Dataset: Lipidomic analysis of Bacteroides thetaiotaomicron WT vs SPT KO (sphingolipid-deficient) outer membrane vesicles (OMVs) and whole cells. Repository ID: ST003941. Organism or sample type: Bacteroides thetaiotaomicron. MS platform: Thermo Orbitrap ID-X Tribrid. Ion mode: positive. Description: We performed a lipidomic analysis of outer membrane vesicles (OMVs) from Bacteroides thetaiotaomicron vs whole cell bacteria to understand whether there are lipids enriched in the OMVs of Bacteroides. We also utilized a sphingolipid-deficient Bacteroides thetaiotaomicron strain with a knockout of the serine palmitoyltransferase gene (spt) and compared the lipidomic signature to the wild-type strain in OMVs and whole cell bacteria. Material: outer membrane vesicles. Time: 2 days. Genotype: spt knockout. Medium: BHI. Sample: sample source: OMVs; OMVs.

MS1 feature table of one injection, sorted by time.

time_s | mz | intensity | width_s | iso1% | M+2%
720 | 661.439 | 2.6e5 | 13 | 50 | -
720 | 897.676 | 2.0e5 | 3 | 64 | 29
720 | 897.732 | 8.0e4 | 7 | - | -
720 | 781.406 | 5.1e4 | 9 | - | -
720 | 232.928 | 9.4e4 | 4 | - | -
720 | 725.916 | 8.4e4 | 12 | - | -
720 | 1219.367 | 6.9e4 | 2 | 80 | 51
721 | 1267.958 | 2.5e5 | 12 | 46 | -
721 | 921.673 | 1.4e5 | 4 | 60 | -
721 | 643.469 | 1.2e5 | 10 | - | -
721 | 1305.906 | 8.7e4 | 9 | - | -
721 | 762.918 | 5.8e4 | 8 | - | -
722 | 894.761 | 7.9e4 | 9 | - | -
722 | 1367.877 | 5.3e4 | 13 | - | -
722 | 770.772 | 5.2e4 | 19 | - | -
722 | 832.742 | 6.3e4 | 8 | - | -
722 | 1248.986 | 5.8e4 | 9 | - | -
723 | 1285.929 | 5.3e4 | 10 | - | -
723 | 673.590 | 2.8e5 | 3 | 51 | -
723 | 369.352 | 1.7e5 | 3 | 38 | -
723 | 668.634 | 9.3e4 | 3 | 45 | -
723 | 870.724 | 6.1e4 | 19 | - | -
724 | 232.928 | 8.0e4 | 3 | - | -
725 | 674.811 | 5.6e4 | 16 | - | -
725 | 869.757 | 3.0e5 | 5 | 61 | 21
725 | 864.802 | 2.8e5 | 6 | 66 | 21
726 | 858.740 | 6.4e4 | 9 | - | -
726 | 641.815 | 5.5e4 | 14 | - | -
726 | 760.799 | 5.1e4 | 40 | - | -
726 | 606.824 | 5.1e4 | 17 | - | -
726 | 870.713 | 1.1e5 | 3 | 69 | -
727 | 875.668 | 1.7e5 | 3 | 72 | -
727 | 615.815 | 5.4e4 | 17 | - | -
727 | 232.928 | 1.2e5 | 3 | - | -
727 | 650.681 | 5.5e4 | 2 | - | -
728 | 566.824 | 5.1e4 | 2 | - | -
729 | 995.331 | 6.4e4 | 4 | 93 | -
729 | 994.330 | 6.0e4 | 2 | - | -
729 | 351.896 | 5.2e4 | 11 | - | -
729 | 1276.065 | 5.1e4 | 2 | - | -
730 | 890.818 | 1.2e5 | 6 | 61 | -
730 | 604.818 | 5.5e4 | 3 | - | -
731 | 895.773 | 1.3e5 | 7 | 84 | 29
732 | 864.758 | 5.1e4 | 6 | - | -
732 | 1380.888 | 6.3e4 | 16 | - | -
733 | 801.413 | 8.3e4 | 18 | - | -
733 | 1246.950 | 7.2e4 | 12 | - | -
733 | 865.891 | 5.4e4 | 7 | - | -
734 | 232.928 | 9.9e4 | 5 | - | -
734 | 807.919 | 5.5e4 | 7 | - | -
734 | 1251.907 | 5.1e4 | 13 | - | -
734 | 1229.926 | 1.3e5 | 13 | 68 | -
734 | 834.905 | 7.1e4 | 14 | - | -
734 | 832.398 | 5.4e4 | 2 | - | -
734 | 787.912 | 6.6e4 | 13 | 94 | -
735 | 878.817 | 2.9e5 | 5 | 69 | 21
735 | 883.773 | 2.9e5 | 6 | 63 | 20
735 | 985.841 | 1.4e5 | 3 | 74 | -
735 | 766.918 | 7.2e4 | 17 | - | -
735 | 627.799 | 5.2e4 | 16 | - | -
735 | 1280.971 | 3.6e5 | 17 | - | -
735 | 1318.918 | 1.0e5 | 12 | 107 | 36
735 | 1278.965 | 7.0e4 | 9 | - | -
735 | 818.897 | 5.8e4 | 4 | - | -
735 | 1381.892 | 5.6e4 | 16 | - | -
735 | 1277.963 | 5.5e4 | 13 | - | -
735 | 1282.977 | 1.3e5 | 13 | - | -
736 | 1261.999 | 1.7e5 | 16 | - | -
736 | 733.426 | 1.0e5 | 9 | - | -
736 | 1277.019 | 5.2e4 | 13 | - | -
736 | 1302.952 | 5.1e4 | 11 | - | -
736 | 1296.936 | 3.2e5 | 17 | 82 | -
736 | 1247.955 | 7.6e4 | 12 | - | -
736 | 719.925 | 7.2e4 | 8 | 68 | -
736 | 762.777 | 5.3e4 | 8 | - | -
736 | 831.897 | 5.2e4 | 18 | - | -
737 | 597.809 | 7.7e4 | 11 | - | -
737 | 769.927 | 5.4e4 | 15 | 89 | -
737 | 668.447 | 3.4e5 | 16 | - | -
737 | 560.831 | 5.6e4 | 10 | - | -
737 | 558.869 | 5.1e4 | 12 | - | -
738 | 1299.944 | 5.2e4 | 14 | - | -
738 | 1281.974 | 2.9e5 | 17 | - | -
739 | 800.912 | 1.0e5 | 2 | - | -
739 | 835.407 | 5.6e4 | 14 | - | -
739 | 871.773 | 1.1e5 | 5 | - | -
739 | 732.924 | 1.1e5 | 12 | - | -
740 | 1278.464 | 7.1e4 | 15 | - | -
740 | 1320.923 | 5.2e4 | 3 | - | -
740 | 739.932 | 7.9e4 | 9 | - | -
740 | 232.928 | 7.7e4 | 5 | - | -
740 | 872.776 | 6.9e4 | 4 | - | -
740 | 719.925 | 5.5e4 | 4 | - | -
741 | 909.789 | 2.8e5 | 4 | 55 | 19
741 | 904.833 | 2.3e5 | 4 | 66 | 21
741 | 866.818 | 1.1e5 | 5 | 60 | -
741 | 634.797 | 6.5e4 | 8 | - | -
742 | 640.814 | 5.8e4 | 12 | - | -
743 | 232.928 | 9.6e4 | 4 | - | -
743 | 824.743 | 6.4e4 | 19 | - | -
745 | 1293.386 | 5.9e4 | 2 | 85 | 56
745 | 702.784 | 5.2e4 | 10 | - | -
746 | 935.805 | 8.1e4 | 3 | 48 | -
746 | 830.766 | 5.6e4 | 11 | - | -
746 | 770.772 | 5.2e4 | 18 | 67 | -
747 | 898.792 | 7.1e4 | 10 | - | -
748 | 232.928 | 9.1e4 | 4 | - | -
749 | 897.789 | 1.0e5 | 8 | - | -
749 | 892.833 | 8.9e4 | 9 | 64 | -
750 | 420.912 | 6.6e4 | 62 | - | -
750 | 237.079 | 5.2e4 | 31 | - | -
750 | 566.824 | 5.4e4 | 11 | - | -
751 | 232.928 | 1.0e5 | 6 | - | -
751 | 528.856 | 5.3e4 | 10 | - | -
752 | 641.816 | 6.7e4 | 7 | - | -
752 | 1261.970 | 5.9e4 | 15 | - | -
753 | 1243.942 | 1.1e5 | 18 | - | -
753 | 427.282 | 5.8e4 | 20 | - | -
753 | 617.816 | 5.1e4 | 7 | - | -
754 | 669.787 | 5.3e4 | 21 | - | -
754 | 1310.951 | 2.1e5 | 15 | - | -
754 | 918.729 | 5.3e4 | 9 | - | -
755 | 675.455 | 2.3e5 | 18 | - | -
755 | 708.750 | 5.1e4 | 14 | - | -
755 | 1332.933 | 7.6e4 | 16 | 77 | -
756 | 576.815 | 5.4e4 | 4 | - | -
756 | 911.804 | 1.1e5 | 12 | - | -
756 | 674.953 | 2.8e5 | 19 | - | -
756 | 1244.943 | 8.1e4 | 15 | - | -
756 | 350.902 | 6.1e4 | 9 | - | -
756 | 1111.924 | 5.8e4 | 3 | 82 | -
756 | 426.856 | 5.3e4 | 22 | - | -
757 | 1294.986 | 2.7e5 | 14 | 62 | -
757 | 1311.955 | 1.7e5 | 13 | 49 | -
757 | 906.849 | 1.2e5 | 12 | 61 | -
757 | 529.462 | 5.2e4 | 4 | - | -
758 | 807.920 | 7.4e4 | 20 | - | -
758 | 740.434 | 6.9e4 | 18 | 59 | -
758 | 656.983 | 2.2e5 | 18 | - | -
758 | 1276.014 | 1.1e5 | 17 | 44 | -
758 | 675.956 | 8.9e4 | 17 | - | -
758 | 773.926 | 6.8e4 | 18 | - | -
758 | 657.484 | 6.7e4 | 20 | - | -
758 | 601.799 | 5.5e4 | 57 | - | -
758 | 232.928 | 9.6e4 | 4 | - | -
758 | 1296.993 | 7.8e4 | 12 | - | -
758 | 1069.350 | 5.6e4 | 4 | 103 | -
759 | 923.804 | 5.9e4 | 12 | 64 | -
760 | 918.849 | 5.2e4 | 12 | - | -
760 | 703.787 | 6.0e4 | 26 | - | -
761 | 566.824 | 5.6e4 | 10 | - | -
761 | 232.928 | 1.1e5 | 4 | - | -
762 | 564.827 | 5.4e4 | 6 | - | -
762 | 532.830 | 5.2e4 | 7 | - | -
762 | 933.868 | 5.2e4 | 13 | - | -
762 | 900.808 | 5.1e4 | 7 | - | -
763 | 912.808 | 8.9e4 | 11 | 36 | -
763 | 696.782 | 5.1e4 | 17 | - | -
763 | 428.911 | 5.1e4 | 13 | - | -
764 | 899.804 | 8.0e4 | 7 | - | -
764 | 597.809 | 5.9e4 | 8 | - | -
765 | 894.849 | 7.7e4 | 8 | - | -
765 | 611.812 | 5.3e4 | 14 | - | -
766 | 641.794 | 5.4e4 | 5 | - | -
766 | 232.928 | 1.1e5 | 4 | - | -
766 | 533.812 | 5.5e4 | 52 | - | -
766 | 565.828 | 5.3e4 | 62 | - | -
767 | 617.816 | 5.5e4 | 19 | - | -
767 | 558.868 | 6.1e4 | 65 | - | -
768 | 944.733 | 9.9e4 | 3 | 53 | -
768 | 324.952 | 2.3e5 | 130 | - | -
768 | 943.730 | 1.0e5 | 5 | - | -
768 | 316.953 | 8.9e4 | 70 | - | -
768 | 938.775 | 7.3e4 | 3 | 52 | -
768 | 730.775 | 6.1e4 | 16 | - | -
769 | 514.844 | 5.4e4 | 2 | - | -
770 | 563.815 | 6.4e4 | 22 | - | -
771 | 381.298 | 6.2e4 | 23 | - | -
771 | 937.820 | 6.9e4 | 13 | 80 | -
772 | 638.811 | 5.6e4 | 14 | - | -
772 | 739.932 | 5.1e4 | 5 | - | -
772 | 237.164 | 6.3e4 | 36 | - | -
773 | 932.865 | 8.1e4 | 14 | - | -
773 | 256.965 | 2.0e5 | 136 | - | -
773 | 914.823 | 1.3e5 | 7 | - | -
773 | 925.820 | 1.2e5 | 8 | - | -
773 | 485.857 | 5.7e4 | 33 | - | -
773 | 421.233 | 5.2e4 | 75 | - | -
773 | 260.927 | 5.1e4 | 2 | - | -
773 | 685.804 | 5.4e4 | 4 | - | -
774 | 908.864 | 1.7e5 | 7 | 71 | -
774 | 913.820 | 1.9e5 | 7 | - | -
774 | 920.865 | 1.2e5 | 7 | 68 | -
774 | 232.928 | 1.2e5 | 3 | - | -
774 | 926.823 | 7.6e4 | 8 | - | -
774 | 825.744 | 5.4e4 | 4 | 71 | -
775 | 641.815 | 7.2e4 | 11 | - | -
775 | 600.818 | 5.9e4 | 10 | - | -
775 | 915.826 | 5.5e4 | 2 | - | -
775 | 757.757 | 5.1e4 | 4 | - | -
775 | 232.928 | 1.1e5 | 2 | - | -
776 | 946.709 | 6.8e4 | 12 | - | -
776 | 1257.956 | 6.4e4 | 17 | - | -
777 | 761.761 | 5.5e4 | 4 | - | -
777 | 543.824 | 5.3e4 | 11 | - | -
777 | 1288.023 | 2.1e5 | 21 | - | -
778 | 457.885 | 6.1e4 | 78 | - | -
778 | 1309.002 | 5.9e4 | 16 | - | -
778 | 232.928 | 1.2e5 | 2 | - | -
778 | 771.774 | 6.7e4 | 21 | - | -
779 | 1289.027 | 9.0e4 | 19 | 41 | -
779 | 570.823 | 5.4e4 | 4 | - | -
780 | 926.729 | 5.7e4 | 9 | - | -
780 | 662.987 | 2.2e5 | 18 | 37 | -
780 | 1325.970 | 5.4e4 | 19 | - | -
780 | 1287.020 | 2.7e5 | 17 | - | -
780 | 310.238 | 8.3e4 | 68 | - | -
781 | 552.838 | 6.3e4 | 3 | - | -
781 | 641.793 | 6.6e4 | 12 | - | -
782 | 682.462 | 9.7e4 | 12 | - | -
782 | 202.934 | 1.3e5 | 152 | - | -
782 | 980.700 | 5.6e4 | 5 | - | -
783 | 243.952 | 8.0e4 | 59 | - | -
783 | 946.880 | 5.6e4 | 9 | 80 | -
783 | 663.489 | 1.8e5 | 20 | - | -
783 | 232.928 | 1.3e5 | 5 | - | -
783 | 1324.967 | 7.1e4 | 21 | - | -
783 | 702.785 | 6.5e4 | 47 | - | -
783 | 528.842 | 5.1e4 | 6 | - | -
784 | 638.811 | 6.7e4 | 3 | - | -
784 | 1014.696 | 6.2e4 | 5 | - | -
784 | 891.718 | 5.2e4 | 5 | - | -
784 | 681.961 | 1.0e5 | 17 | - | -
784 | 570.458 | 5.8e4 | 56 | - | -
784 | 802.787 | 5.8e4 | 14 | - | -
785 | 951.835 | 9.2e4 | 7 | 53 | -
785 | 824.743 | 6.5e4 | 12 | - | -
785 | 672.829 | 5.4e4 | 55 | - | -
785 | 298.894 | 5.1e4 | 14 | - | -
786 | 682.964 | 5.4e4 | 12 | - | -
786 | 1310.005 | 5.1e4 | 4 | - | -
786 | 460.927 | 5.1e4 | 17 | - | -
786 | 939.835 | 1.5e5 | 6 | 66 | -
786 | 456.317 | 1.5e5 | 161 | - | -
787 | 530.896 | 5.6e4 | 22 | - | -
787 | 449.886 | 5.4e4 | 26 | - | -
787 | 934.880 | 1.2e5 | 7 | 64 | -
787 | 573.828 | 9.3e4 | 54 | - | -
787 | 974.683 | 5.3e4 | 4 | - | -
787 | 422.835 | 5.0e4 | 30 | - | -
788 | 638.811 | 5.5e4 | 3 | - | -
788 | 607.826 | 5.1e4 | 3 | - | -
789 | 922.880 | 9.2e4 | 7 | 67 | -
789 | 622.801 | 7.8e4 | 6 | - | -
789 | 918.728 | 6.4e4 | 18 | - | -
789 | 758.777 | 6.8e4 | 21 | - | -
789 | 628.818 | 5.7e4 | 3 | - | -
790 | 232.928 | 1.3e5 | 7 | - | -
790 | 927.835 | 9.4e4 | 8 | 74 | -
790 | 543.824 | 5.6e4 | 5 | - | -
790 | 263.934 | 5.5e4 | 32 | - | -
790 | 392.940 | 1.3e5 | 70 | - | -
790 | 648.462 | 6.2e4 | 66 | 68 | -
790 | 832.743 | 5.3e4 | 16 | - | -
791 | 234.950 | 2.0e5 | 165 | - | -
791 | 435.870 | 6.7e4 | 71 | - | -
791 | 695.786 | 5.5e4 | 2 | - | -
791 | 522.897 | 1.4e5 | 50 | - | -
791 | 236.072 | 6.6e4 | 103 | - | -
791 | 550.870 | 6.1e4 | 17 | - | -
791 | 547.827 | 5.5e4 | 5 | - | -
791 | 528.842 | 5.4e4 | 10 | - | -
791 | 619.810 | 5.3e4 | 7 | - | -
792 | 552.837 | 7.7e4 | 9 | - | -
792 | 572.826 | 6.6e4 | 5 | - | -
792 | 699.790 | 6.5e4 | 20 | - | -
792 | 652.515 | 5.7e4 | 9 | - | -
792 | 237.079 | 5.3e4 | 24 | - | -
792 | 666.812 | 1.4e5 | 75 | - | -
793 | 514.844 | 5.8e4 | 14 | - | -
793 | 570.823 | 5.2e4 | 5 | - | -
793 | 232.928 | 1.4e5 | 4 | - | -
793 | 625.827 | 5.9e4 | 21 | - | -
794 | 634.797 | 6.2e4 | 5 | - | -
794 | 346.908 | 1.4e5 | 141 | - | -
794 | 722.766 | 5.7e4 | 19 | - | -
794 | 965.851 | 7.3e4 | 9 | - | -
795 | 960.896 | 5.9e4 | 13 | 79 | -
795 | 802.788 | 5.8e4 | 5 | - | -
796 | 487.858 | 8.4e4 | 36 | - | -
796 | 503.869 | 7.2e4 | 5 | - | -
796 | 381.898 | 6.3e4 | 79 | - | -
796 | 232.928 | 1.5e5 | 5 | - | -
796 | 688.768 | 7.1e4 | 34 | - | -
796 | 598.825 | 2.1e5 | 69 | - | -
796 | 421.322 | 1.1e5 | 105 | - | -
796 | 424.363 | 6.6e4 | 98 | - | -
796 | 361.866 | 6.5e4 | 24 | - | -
797 | 268.926 | 8.0e4 | 66 | - | -
797 | 832.744 | 5.2e4 | 7 | - | -
797 | 824.743 | 6.9e4 | 9 | - | -
797 | 708.803 | 5.4e4 | 4 | - | -
797 | 521.852 | 5.4e4 | 9 | - | -
797 | 745.775 | 5.0e4 | 3 | - | -
798 | 695.787 | 5.4e4 | 7 | - | -
798 | 659.288 | 8.6e4 | 125 | - | -
798 | 687.798 | 5.3e4 | 11 | - | -
798 | 604.842 | 8.3e4 | 35 | - | -
798 | 628.794 | 6.7e4 | 20 | - | -
798 | 875.733 | 5.4e4 | 7 | - | -
799 | 948.895 | 1.3e5 | 6 | 61 | -
799 | 456.865 | 1.1e5 | 100 | - | -
799 | 412.899 | 6.8e4 | 45 | - | -
799 | 757.757 | 5.9e4 | 22 | - | -
799 | 698.829 | 5.1e4 | 13 | - | -
799 | 300.914 | 6.2e4 | 61 | - | -
799 | 533.812 | 5.4e4 | 12 | - | -
799 | 953.851 | 1.2e5 | 8 | 77 | -
799 | 495.870 | 1.0e5 | 15 | - | -
799 | 466.871 | 9.4e4 | 11 | - | -
799 | 742.798 | 8.0e4 | 40 | - | -
799 | 468.926 | 8.0e4 | 49 | - | -
799 | 715.772 | 5.6e4 | 6 | - | -
799 | 368.901 | 5.4e4 | 10 | - | -
799 | 375.882 | 5.3e4 | 8 | - | -
800 | 263.934 | 5.2e4 | 11 | - | -
801 | 873.732 | 5.6e4 | 4 | - | -
801 | 829.748 | 5.4e4 | 3 | - | -
801 | 332.892 | 2.9e5 | 162 | - | -
801 | 536.854 | 1.6e5 | 169 | - | -
801 | 620.825 | 8.1e4 | 4 | - | -
801 | 693.773 | 7.3e4 | 9 | - | -
801 | 555.846 | 6.1e4 | 5 | - | -
801 | 640.815 | 5.8e4 | 3 | - | -
801 | 768.769 | 5.6e4 | 12 | - | -
801 | 490.881 | 5.5e4 | 39 | - | -
801 | 403.854 | 5.1e4 | 9 | - | -
802 | 544.853 | 1.5e5 | 77 | - | -
802 | 248.966 | 1.2e5 | 154 | - | -
802 | 936.896 | 8.7e4 | 8 | - | -
802 | 311.098 | 7.7e4 | 49 | - | -
802 | 590.885 | 5.9e4 | 28 | - | -
802 | 971.768 | 5.4e4 | 3 | - | -
802 | 232.928 | 1.8e5 | 3 | - | -
802 | 941.851 | 9.7e4 | 7 | 65 | -
802 | 480.887 | 6.7e4 | 63 | - | -
802 | 702.786 | 6.3e4 | 8 | - | -
803 | 644.857 | 7.1e4 | 40 | - | -
803 | 521.852 | 6.5e4 | 11 | - | -
803 | 512.416 | 5.3e4 | 50 | - | -
803 | 770.773 | 8.8e4 | 23 | - | -
803 | 1068.670 | 8.1e4 | 12 | - | -
803 | 742.770 | 5.2e4 | 7 | - | -
803 | 795.754 | 6.8e4 | 33 | - | -
804 | 703.787 | 9.1e4 | 42 | - | -
804 | 734.774 | 5.2e4 | 4 | - | -
804 | 282.204 | 2.0e5 | 261 | - | -
804 | 446.911 | 1.6e5 | 86 | - | -
804 | 511.856 | 8.9e4 | 76 | - | -
804 | 628.818 | 6.5e4 | 19 | - | -
804 | 802.787 | 6.4e4 | 4 | - | -
804 | 680.481 | 5.5e4 | 9 | - | -
804 | 892.737 | 5.4e4 | 19 | - | -
804 | 776.795 | 5.2e4 | 10 | - | -
805 | 714.767 | 2.0e5 | 75 | - | -
805 | 496.421 | 7.5e4 | 50 | - | -
805 | 764.769 | 5.7e4 | 7 | - | -
805 | 318.328 | 5.4e4 | 3 | - | -
805 | 304.285 | 9.0e4 | 93 | - | -
805 | 699.790 | 7.1e4 | 26 | - | -
805 | 514.899 | 6.9e4 | 58 | - | -
805 | 686.439 | 6.8e4 | 15 | - | -
805 | 559.845 | 6.3e4 | 3 | - | -
805 | 504.838 | 5.9e4 | 9 | - | -
805 | 688.826 | 5.1e4 | 4 | - | -
805 | 414.895 | 1.7e5 | 181 | - | -
805 | 850.742 | 1.1e5 | 66 | - | -
805 | 250.178 | 1.0e5 | 40 | - | -
805 | 332.316 | 8.1e4 | 131 | - | -
805 | 741.769 | 6.7e4 | 31 | - | -
805 | 659.805 | 5.4e4 | 5 | - | -
805 | 460.927 | 5.1e4 | 16 | - | -
806 | 272.295 | 7.1e4 | 60 | - | -
806 | 680.828 | 5.8e4 | 46 | - | -
806 | 649.788 | 5.5e4 | 5 | - | -
806 | 974.682 | 5.2e4 | 8 | - | -
806 | 454.851 | 3.6e5 | 203 | - | -
806 | 646.780 | 2.1e5 | 71 | - | -
806 | 232.928 | 1.7e5 | 6 | - | -
806 | 638.811 | 9.9e4 | 16 | - | -
806 | 348.869 | 8.4e4 | 34 | - | -
806 | 607.800 | 5.7e4 | 17 | - | -
806 | 782.813 | 5.2e4 | 9 | - | -
806 | 311.940 | 6.9e4 | 73 | - | -
806 | 1426.391 | 5.4e4 | 5 | - | -
807 | 444.888 | 8.3e4 | 45 | - | -
807 | 980.699 | 5.6e4 | 6 | - | -
807 | 365.912 | 9.2e4 | 45 | - | -
807 | 906.695 | 8.9e4 | 34 | - | -
807 | 611.812 | 7.3e4 | 50 | - | -
